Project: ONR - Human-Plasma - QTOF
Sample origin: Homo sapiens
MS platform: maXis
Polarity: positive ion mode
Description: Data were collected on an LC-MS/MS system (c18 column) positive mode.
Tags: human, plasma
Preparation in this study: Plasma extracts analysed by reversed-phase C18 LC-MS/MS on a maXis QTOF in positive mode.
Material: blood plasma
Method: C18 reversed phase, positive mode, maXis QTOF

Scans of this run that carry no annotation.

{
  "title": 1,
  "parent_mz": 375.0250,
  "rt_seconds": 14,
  "mz": [375.0226, 285.0281, 112.8984, 114.8961, 317.0168, 287.0613, 243.0730, 303.0355, 205.9792, 347.0171, 215.9704, 191.0418, 225.0622, 196.8727, 220.0024, 181.0679, 207.0409, 331.0273, 286.0349, 287.0287, 314.9913, 198.8759, 178.9630],
  "abundance": [100, 62, 29, 14, 10, 9, 7, 7, 7, 6, 6, 6, 5, 5, 5, 4, 4, 4, 4, 4, 3, 3, 3]
}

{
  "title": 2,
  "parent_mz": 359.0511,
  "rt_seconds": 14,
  "mz": [269.0542, 359.0508, 301.0445, 199.9945, 204.0290, 132.0061, 255.0382, 257.0551, 146.0215, 270.0565, 243.0382, 315.0595, 160.0385, 112.8980, 226.0119, 287.0634, 283.0351, 175.0496, 189.0655, 134.0215, 126.9766, 138.0570, 114.8951, 178.0127, 271.0686, 203.0804, 302.0496, 256.0424],
  "abundance": [100, 67, 36, 33, 23, 22, 22, 14, 11, 10, 8, 7, 7, 6, 6, 6, 5, 5, 5, 4, 4, 4, 3, 3, 3, 3, 3, 2]
}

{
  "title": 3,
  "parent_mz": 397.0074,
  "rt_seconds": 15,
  "mz": [359.0514, 269.0551, 353.0341, 204.0269, 337.0682, 301.0468, 255.0378, 132.0065, 257.0555, 199.9941, 397.0106, 360.0542, 315.0624, 162.0517, 270.0548, 112.8972, 226.0110, 279.0652, 134.0223, 165.9808, 180.9067, 96.9255, 354.0461, 207.0179, 215.9705, 160.0388, 309.0434, 291.0311],
  "abundance": [100, 61, 36, 27, 27, 23, 18, 17, 14, 14, 13, 12, 9, 7, 7, 7, 6, 6, 6, 6, 6, 6, 6, 5, 5, 5, 5, 5]
}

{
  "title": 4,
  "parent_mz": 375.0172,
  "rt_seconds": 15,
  "mz": [375.0168, 285.0204, 287.0545, 225.0573, 243.0656, 269.0441, 112.8965, 317.0113, 220.0008, 331.0435, 207.0453, 135.0036, 205.9678, 196.8749, 303.0241, 181.0643, 128.0019, 261.0756, 199.0773, 146.0148, 305.0669, 132.0039, 287.0241, 172.0272, 315.0608, 147.9781, 234.0038, 215.9647],
  "abundance": [100, 43, 21, 16, 13, 13, 12, 11, 10, 9, 9, 8, 7, 6, 6, 6, 6, 5, 5, 5, 5, 5, 5, 5, 5, 4, 4, 4]
}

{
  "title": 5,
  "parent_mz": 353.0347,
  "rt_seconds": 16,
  "mz": [353.0353, 295.0307, 219.9990, 219.0501, 309.0406, 147.9768, 263.0385, 96.9578, 249.0226, 265.0483, 233.0294, 161.9957, 247.0379, 165.9796, 291.0279, 191.0190, 237.0606, 183.9889, 193.9814, 112.8963, 167.9936, 121.9917, 251.0368, 96.9225, 221.0547, 239.0598, 277.0180, 293.0031],
  "abundance": [100, 23, 16, 10, 8, 7, 7, 7, 6, 6, 5, 5, 5, 5, 4, 4, 4, 3, 3, 2, 2, 2, 2, 2, 2, 2, 2, 2]
}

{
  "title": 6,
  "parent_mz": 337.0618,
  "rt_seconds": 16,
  "mz": [337.0617, 279.0563, 204.0244, 132.0031, 146.0189, 203.0778, 178.0091, 175.0454, 233.0506, 261.0462, 221.0507, 138.0524, 160.0350, 217.0559, 235.0663, 247.0646, 221.0875, 189.0611, 280.0595, 182.0418, 103.9854, 205.0278, 164.0292, 134.0192, 203.0422, 190.0085, 293.0714, 191.0764],
  "abundance": [100, 66, 64, 50, 36, 32, 21, 20, 16, 13, 13, 11, 10, 8, 8, 8, 8, 6, 6, 6, 5, 5, 4, 4, 3, 3, 3, 3]
}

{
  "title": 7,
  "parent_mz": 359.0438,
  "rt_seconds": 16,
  "mz": [269.0486, 359.0434, 301.0374, 199.9916, 204.0247, 132.0024, 255.0342, 270.0513, 257.0511, 146.0202, 178.0080, 126.9717, 271.0616, 226.0049, 315.0528, 243.0337, 134.0183, 283.0285, 160.0334, 189.0604, 287.0609, 138.0533, 175.0426, 190.0680, 241.0162, 237.0266, 258.0556, 302.0412],
  "abundance": [100, 50, 48, 36, 31, 30, 18, 17, 11, 9, 9, 9, 7, 7, 6, 6, 6, 5, 5, 5, 5, 5, 5, 4, 4, 3, 3, 3]
}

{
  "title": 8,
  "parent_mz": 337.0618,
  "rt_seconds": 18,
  "mz": [337.0617, 279.0580, 204.0247, 132.0029, 146.0195, 178.0092, 203.0768, 175.0448, 233.0518, 261.0466, 221.0480, 317.0558, 289.0602, 231.0575, 217.0550, 205.0268, 138.0538, 203.0470, 103.9849, 160.0321, 159.0114, 221.0889, 280.0575, 247.0643, 182.0420, 235.0653, 145.9843, 189.0572],
  "abundance": [100, 56, 48, 45, 31, 29, 25, 21, 19, 15, 12, 12, 11, 11, 10, 8, 7, 6, 6, 5, 5, 5, 5, 5, 4, 4, 4, 4]
}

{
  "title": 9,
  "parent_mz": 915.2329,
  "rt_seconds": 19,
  "mz": [331.0525, 315.0804, 293.0984, 623.1374, 332.0530, 333.0509, 337.0603, 349.0565, 624.1400, 353.0341, 160.0598, 316.0810],
  "abundance": [100, 17, 16, 14, 10, 7, 5, 5, 4, 3, 2, 2]
}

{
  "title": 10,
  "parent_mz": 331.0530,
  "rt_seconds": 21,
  "mz": [329.0950, 271.0906, 182.0429, 196.0587, 225.0551, 199.0731, 269.0450, 287.0556, 207.0448, 181.0641, 183.0472, 253.0790, 243.0672, 197.0598, 144.0330, 305.0634, 124.0068, 138.0553, 128.0029, 179.0514, 146.0140, 174.0783, 203.0545, 251.0323, 272.0925, 195.1085, 156.0323, 167.9957],
  "abundance": [100, 19, 14, 10, 10, 6, 5, 4, 4, 4, 4, 4, 3, 3, 3, 3, 3, 3, 3, 3, 2, 2, 2, 2, 2, 2, 2, 2]
}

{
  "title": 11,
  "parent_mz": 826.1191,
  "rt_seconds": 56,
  "mz": [622.0286, 188.0703, 623.0334, 205.0966, 189.0725, 146.0601, 540.0126],
  "abundance": [100, 32, 17, 15, 5, 4, 2]
}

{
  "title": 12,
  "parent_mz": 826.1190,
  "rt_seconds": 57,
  "mz": [622.0284, 188.0704, 623.0327, 205.0970, 189.0740, 624.0345, 146.0607],
  "abundance": [100, 38, 17, 15, 5, 3, 3]
}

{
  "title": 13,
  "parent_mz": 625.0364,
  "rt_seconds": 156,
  "mz": [622.0291, 623.0323, 540.0059, 477.9891, 558.0153, 393.9710, 475.9926],
  "abundance": [100, 18, 11, 4, 4, 3, 2]
}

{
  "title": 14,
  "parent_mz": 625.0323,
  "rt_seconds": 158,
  "mz": [622.0290, 623.0319, 540.0065, 477.9891, 558.0165, 475.9939, 455.9893],
  "abundance": [100, 18, 11, 4, 4, 3, 2]
}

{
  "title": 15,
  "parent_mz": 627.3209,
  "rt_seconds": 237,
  "mz": [624.0356, 627.3201, 625.0314, 542.0074, 560.0234, 477.9967],
  "abundance": [100, 51, 21, 13, 7, 5]
}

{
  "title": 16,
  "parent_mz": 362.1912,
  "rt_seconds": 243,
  "mz": [362.1912, 307.4903, 348.2186],
  "abundance": [100, 39, 31]
}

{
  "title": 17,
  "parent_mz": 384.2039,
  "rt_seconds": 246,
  "mz": [384.2050, 177.1114, 313.1999],
  "abundance": [100, 11, 8]
}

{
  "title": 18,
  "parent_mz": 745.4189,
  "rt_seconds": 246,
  "mz": [745.4167, 129.0514, 133.0839],
  "abundance": [100, 2, 1]
}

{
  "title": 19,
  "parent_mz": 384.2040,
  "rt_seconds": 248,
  "mz": [205.1311, 178.1206, 183.1490, 156.1385, 206.1340, 72.0814],
  "abundance": [100, 23, 14, 11, 5, 4]
}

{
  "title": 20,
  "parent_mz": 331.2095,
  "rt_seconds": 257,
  "mz": [331.2094, 255.1141, 329.1911, 227.1194, 240.0887, 301.1174, 256.1160, 211.0898, 159.0616, 227.0830, 149.0602, 209.1076, 212.0983],
  "abundance": [100, 18, 8, 6, 6, 4, 2, 2, 2, 2, 1, 1, 1]
}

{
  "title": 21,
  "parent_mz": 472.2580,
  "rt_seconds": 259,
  "mz": [472.2571, 469.2497, 469.7470, 133.0865, 89.0600, 290.2094, 277.1032, 447.2318, 470.2577, 196.8988, 331.1777],
  "abundance": [100, 7, 5, 3, 3, 3, 2, 2, 2, 2, 2]
}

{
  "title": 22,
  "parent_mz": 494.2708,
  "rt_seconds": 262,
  "mz": [494.2704, 492.2963, 332.2226, 491.1676, 491.2601, 492.1652, 385.0457, 133.0858, 318.2125, 333.0629, 350.2318, 315.1561, 89.0612],
  "abundance": [100, 7, 7, 6, 5, 4, 3, 3, 3, 2, 2, 2, 2]
}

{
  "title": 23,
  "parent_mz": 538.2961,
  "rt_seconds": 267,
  "mz": [538.2972, 144.0760, 535.2908, 177.1113, 166.0907, 133.0858, 535.7863, 188.1031],
  "abundance": [100, 3, 3, 3, 2, 2, 2, 2]
}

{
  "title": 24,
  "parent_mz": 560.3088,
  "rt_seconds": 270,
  "mz": [560.3069, 557.3026, 329.2146],
  "abundance": [100, 5, 5]
}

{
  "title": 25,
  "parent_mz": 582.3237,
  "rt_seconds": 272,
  "mz": [582.3215, 579.8159, 133.0881, 329.0463],
  "abundance": [100, 4, 3, 3]
}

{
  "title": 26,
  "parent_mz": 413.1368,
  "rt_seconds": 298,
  "mz": [142.9387, 253.1963, 197.1314, 159.1181, 254.1976, 213.1644, 117.0669, 171.1196, 271.2034, 97.0649, 255.2040, 145.0975, 71.0496, 211.1473, 214.1662, 147.1190],
  "abundance": [100, 23, 15, 7, 7, 7, 4, 4, 4, 3, 3, 3, 3, 3, 3, 3]
}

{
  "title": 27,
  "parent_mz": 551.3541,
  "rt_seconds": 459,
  "mz": [551.3529, 123.0424],
  "abundance": [100, 5]
}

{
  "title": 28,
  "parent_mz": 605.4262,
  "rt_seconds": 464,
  "mz": [605.4222, 605.3486],
  "abundance": [100, 3]
}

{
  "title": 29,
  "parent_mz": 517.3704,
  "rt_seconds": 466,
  "mz": [517.3710, 343.2233, 355.2151, 344.2262],
  "abundance": [100, 13, 7, 6]
}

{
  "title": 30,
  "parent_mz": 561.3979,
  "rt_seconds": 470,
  "mz": [561.3972, 315.1925],
  "abundance": [100, 7]
}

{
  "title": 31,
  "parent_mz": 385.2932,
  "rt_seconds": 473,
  "mz": [385.2920, 324.3305, 297.2788, 80.9483],
  "abundance": [100, 10, 7, 5]
}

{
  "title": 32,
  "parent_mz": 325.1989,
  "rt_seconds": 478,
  "mz": [186.2193, 325.1982, 184.2070, 187.2282],
  "abundance": [100, 97, 24, 23]
}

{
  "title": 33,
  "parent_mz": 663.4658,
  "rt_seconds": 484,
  "mz": [663.4661, 343.2152, 345.2320, 622.0205, 425.2869, 237.1104],
  "abundance": [100, 4, 2, 2, 2, 2]
}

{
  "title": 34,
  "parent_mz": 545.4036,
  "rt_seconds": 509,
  "mz": [545.4031, 545.3226],
  "abundance": [100, 2]
}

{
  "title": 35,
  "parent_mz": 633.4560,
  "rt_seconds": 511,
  "mz": [633.4558, 343.2228, 345.2412, 283.2642, 123.0809, 80.9447, 140.9037],
  "abundance": [100, 19, 8, 4, 4, 3, 3]
}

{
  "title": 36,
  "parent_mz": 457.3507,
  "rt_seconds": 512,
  "mz": [457.3508, 343.2219, 345.2336, 181.0872],
  "abundance": [100, 22, 7, 3]
}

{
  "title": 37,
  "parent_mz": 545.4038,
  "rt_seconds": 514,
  "mz": [545.4026, 543.3947, 128.9500],
  "abundance": [100, 2, 2]
}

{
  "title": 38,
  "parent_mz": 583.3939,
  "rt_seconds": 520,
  "mz": [583.3912, 123.0414],
  "abundance": [100, 6]
}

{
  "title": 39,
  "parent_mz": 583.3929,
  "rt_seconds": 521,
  "mz": [583.3925, 581.3754],
  "abundance": [100, 6]
}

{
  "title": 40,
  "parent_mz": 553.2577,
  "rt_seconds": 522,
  "mz": [550.6295, 553.2570, 551.6330, 298.3497, 419.1821],
  "abundance": [100, 57, 51, 7, 5]
}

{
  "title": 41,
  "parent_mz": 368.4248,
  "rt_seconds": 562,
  "mz": [368.4239, 209.0760],
  "abundance": [100, 5]
}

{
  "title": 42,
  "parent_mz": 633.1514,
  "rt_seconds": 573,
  "mz": [633.1500, 357.0688, 355.0714, 358.0705, 356.0670, 287.0095, 223.0612, 301.0598, 431.0853, 285.0085, 299.0597, 224.0642, 73.0479, 373.0969, 269.0010, 300.0643, 343.0166, 225.0488, 361.0353, 288.0115, 631.4527, 266.9972, 298.0832, 137.0608, 268.0040, 432.0858, 149.0455, 281.0544],
  "abundance": [100, 9, 5, 4, 4, 4, 3, 3, 2, 2, 2, 2, 2, 2, 2, 2, 2, 2, 2, 2, 1, 1, 1, 1, 1, 1, 1, 1]
}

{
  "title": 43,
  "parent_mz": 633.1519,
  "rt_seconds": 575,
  "mz": [633.1533, 357.0669, 223.0635, 355.0725, 301.0587, 225.0620, 361.0282, 195.1013, 358.0646, 181.0845, 287.0114, 631.4361, 342.0202, 291.1596, 197.0781, 356.0742, 343.1679, 286.0087, 372.1083, 299.0621],
  "abundance": [100, 13, 10, 6, 6, 6, 5, 5, 4, 4, 4, 4, 3, 3, 3, 3, 3, 3, 3, 3]
}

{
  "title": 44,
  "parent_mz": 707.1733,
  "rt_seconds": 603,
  "mz": [707.1698, 357.0692, 223.0641, 356.0723, 355.0697, 373.0998, 361.0304, 343.0201, 360.0299, 359.0296, 299.0702, 285.0131, 281.0514, 225.0571, 358.0704, 301.0653, 431.0871, 282.0516, 371.0992, 297.0849, 283.0497, 430.0927, 300.0598, 341.0149, 287.0100, 374.1074, 193.0814, 447.1184],
  "abundance": [100, 10, 7, 6, 5, 5, 4, 4, 3, 3, 3, 2, 2, 2, 2, 2, 2, 2, 2, 2, 2, 2, 2, 2, 1, 1, 1, 1]
}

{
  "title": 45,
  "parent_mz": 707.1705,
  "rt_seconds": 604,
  "mz": [707.1714, 357.0689, 355.0678, 356.0714, 299.0653, 359.0286, 361.0264, 285.0093, 223.0637, 358.0670, 360.0299, 184.8907, 301.0640, 300.0638, 287.0112, 431.0908, 225.0598, 281.0507, 341.0166, 343.0163, 359.0629, 371.1034, 149.0446, 286.0082, 373.1012, 705.4990, 80.9493, 362.0200],
  "abundance": [100, 10, 7, 6, 5, 5, 5, 4, 4, 4, 3, 3, 2, 2, 2, 2, 2, 2, 2, 2, 2, 2, 2, 2, 2, 2, 2, 1]
}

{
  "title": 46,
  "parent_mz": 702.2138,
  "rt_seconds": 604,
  "mz": [355.0715, 356.0724, 359.0283, 371.1001, 299.0614, 223.0643, 285.0097, 357.0696, 429.0902, 281.0529, 149.0437, 297.0830, 445.1202, 341.0159, 372.1049, 225.0453, 342.0175, 430.0923, 286.0104, 300.0635, 267.0004, 431.0838, 224.0704, 360.0300, 361.0270, 373.0786, 284.8176, 282.0564],
  "abundance": [100, 40, 39, 34, 33, 32, 31, 21, 21, 20, 15, 14, 12, 12, 12, 12, 11, 10, 10, 10, 10, 8, 7, 7, 7, 7, 6, 6]
}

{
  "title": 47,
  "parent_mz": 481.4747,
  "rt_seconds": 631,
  "mz": [282.2794, 226.2175, 283.2802, 299.3062, 198.1865, 243.2430, 225.2320, 310.3149, 281.2973, 479.2534, 254.2465, 291.1572, 195.1017, 237.1091, 235.1294, 227.2203, 137.0560, 163.0712, 179.0663],
  "abundance": [100, 94, 26, 19, 19, 13, 12, 10, 10, 9, 9, 7, 7, 7, 6, 6, 6, 6, 5]
}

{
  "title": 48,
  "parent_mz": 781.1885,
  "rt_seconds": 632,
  "mz": [781.1893, 356.0708, 357.0721, 355.0707, 299.0604, 371.1041, 358.0727, 361.0244, 343.0187, 359.0245, 286.0103, 225.0473, 223.0637, 301.0594, 373.1022, 281.0529, 285.0082, 123.0412, 360.0309, 224.0657, 282.0486, 239.0892, 341.0234, 430.0875, 137.0583, 381.1907, 197.0787, 778.5410],
  "abundance": [100, 10, 7, 6, 5, 4, 4, 4, 3, 3, 3, 3, 3, 3, 3, 3, 3, 2, 2, 2, 2, 2, 2, 2, 2, 2, 2, 2]
}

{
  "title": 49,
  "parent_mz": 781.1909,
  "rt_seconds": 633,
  "mz": [781.1896, 356.0685, 299.0619, 355.0685, 357.0713, 225.0431, 358.0682, 197.0789, 223.0640, 301.0659, 359.0283, 283.0485, 300.0623, 403.1810, 265.1438, 181.0859, 149.0485, 211.0968, 73.0490, 285.0157, 281.0532, 237.1190, 323.1488, 223.0917, 147.0041],
  "abundance": [100, 15, 13, 11, 11, 8, 8, 8, 6, 5, 5, 5, 5, 5, 4, 4, 4, 4, 4, 4, 4, 4, 4, 4, 4]
}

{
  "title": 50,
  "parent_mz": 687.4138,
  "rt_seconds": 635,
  "mz": [687.4167, 685.4360, 123.0427, 255.1244, 685.5501, 685.3929, 267.1209, 137.0566],
  "abundance": [100, 25, 16, 10, 8, 7, 6, 5]
}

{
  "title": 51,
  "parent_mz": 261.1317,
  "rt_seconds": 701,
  "mz": [261.1305, 259.1224, 107.0489, 189.0942],
  "abundance": [100, 7, 6, 5]
}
